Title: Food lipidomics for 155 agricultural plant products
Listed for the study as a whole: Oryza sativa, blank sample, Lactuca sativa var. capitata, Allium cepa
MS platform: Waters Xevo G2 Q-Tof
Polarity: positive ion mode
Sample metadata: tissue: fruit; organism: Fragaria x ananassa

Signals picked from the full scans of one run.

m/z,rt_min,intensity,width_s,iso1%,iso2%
803.664,5.57,3.5e2,4,-,-
679.581,5.58,9.0e2,5,-,-
337.272,5.58,8.8e2,4,-,-
128.104,5.58,3.8e2,7,-,-
885.558,5.58,2.4e2,4,-,-
754.655,5.58,2.3e2,3,-,-
659.485,5.58,2.2e2,3,-,-
149.930,5.59,9.0e2,4,-,-
170.128,5.59,8.3e2,10,-,-
761.606,5.59,3.9e2,3,-,-
603.543,5.59,8.1e2,4,-,-
170.124,5.59,5.8e2,3,-,-
667.619,5.59,4.8e2,6,-,-
783.572,5.60,8.9e2,4,-,-
681.609,5.60,7.2e2,3,-,-
665.584,5.60,5.5e2,3,-,-
688.477,5.60,3.5e2,3,-,-
867.687,5.60,3.0e2,9,-,-
803.615,5.60,2.3e2,6,-,-
155.118,5.60,2.2e2,5,-,-
964.729,5.60,3.8e2,2,-,-
640.615,5.60,9.7e2,3,-,-
190.956,5.60,6.8e2,3,-,-
744.614,5.61,4.1e2,4,-,-
761.577,5.61,3.4e2,5,-,-
970.784,5.61,2.2e2,3,-,-
866.678,5.62,4.9e2,3,-,-
641.639,5.62,4.5e2,3,-,-
679.570,5.62,4.0e2,9,-,-
151.120,5.62,3.3e2,6,-,-
810.676,5.62,2.7e2,3,-,-
832.670,5.62,2.6e2,4,-,-
158.153,5.62,2.3e2,4,-,-
759.583,5.63,7.0e2,8,-,-
279.158,5.63,5.9e2,2,-,-
170.134,5.63,4.9e2,5,-,-
785.581,5.63,4.8e2,8,-,-
817.640,5.63,4.6e2,4,-,-
876.626,5.63,4.5e2,7,-,-
906.744,5.63,4.2e2,9,-,-
169.138,5.63,4.1e2,4,-,-
653.665,5.63,3.8e2,3,-,-
564.514,5.63,3.4e2,4,-,-
718.615,5.63,3.3e2,3,-,-
427.360,5.63,3.2e2,4,-,-
829.669,5.63,2.3e2,4,-,-
868.705,5.64,1.0e3,8,55,-
147.931,5.64,1.0e3,22,-,-
882.707,5.64,9.6e2,7,-,-
563.503,5.64,8.3e2,6,-,-
199.166,5.64,7.0e2,5,-,-
190.952,5.64,6.3e2,5,-,-
718.579,5.64,3.5e2,4,-,-
664.624,5.65,9.8e2,4,-,-
425.286,5.65,7.9e2,4,-,-
924.730,5.65,7.4e2,5,74,87
911.734,5.65,7.3e2,3,-,-
945.560,5.65,7.1e2,5,-,-
907.726,5.65,6.6e2,5,47,-
897.752,5.65,5.5e2,8,-,-
942.732,5.65,4.0e2,5,-,-
828.619,5.65,3.7e2,6,-,-
882.684,5.65,3.6e2,5,-,-
297.259,5.65,2.8e2,6,-,-
884.722,5.65,2.7e2,7,-,-
897.734,5.66,9.8e2,4,-,-
906.706,5.66,9.3e2,7,-,-
946.546,5.66,3.6e2,5,-,-
944.561,5.66,3.3e2,5,-,-
946.588,5.66,2.5e2,6,-,-
871.703,5.66,2.4e2,5,-,-
880.686,5.66,2.4e2,7,-,-
397.389,5.67,1.0e3,6,-,-
876.602,5.67,6.5e2,3,-,-
840.647,5.67,5.2e2,7,-,-
423.279,5.67,4.1e2,6,-,-
822.664,5.67,3.7e2,5,-,-
883.745,5.67,3.1e2,2,-,-
971.779,5.67,2.4e2,6,-,-
714.504,5.69,6.6e2,4,39,57
398.385,5.69,4.9e2,7,-,-
837.638,5.69,4.4e2,4,-,-
740.686,5.69,4.0e2,4,-,-
1046.794,5.69,3.1e2,7,-,-
841.704,5.70,7.8e2,4,-,-
916.571,5.70,5.3e2,3,-,-
688.492,5.70,4.5e2,5,-,-
915.558,5.70,4.3e2,4,-,-
207.156,5.70,3.1e2,8,-,-
883.711,5.70,2.8e2,5,-,-
137.104,5.70,2.6e2,7,-,-
804.674,5.72,8.2e2,5,-,-
861.644,5.72,7.2e2,3,-,-
1001.730,5.72,2.8e2,3,-,-
392.284,5.72,7.2e2,4,-,-
783.575,5.72,7.0e2,3,-,-
979.775,5.72,6.6e2,7,-,-
190.957,5.72,6.3e2,5,-,-
995.774,5.72,6.1e2,6,-,-
924.714,5.72,5.5e2,3,-,-
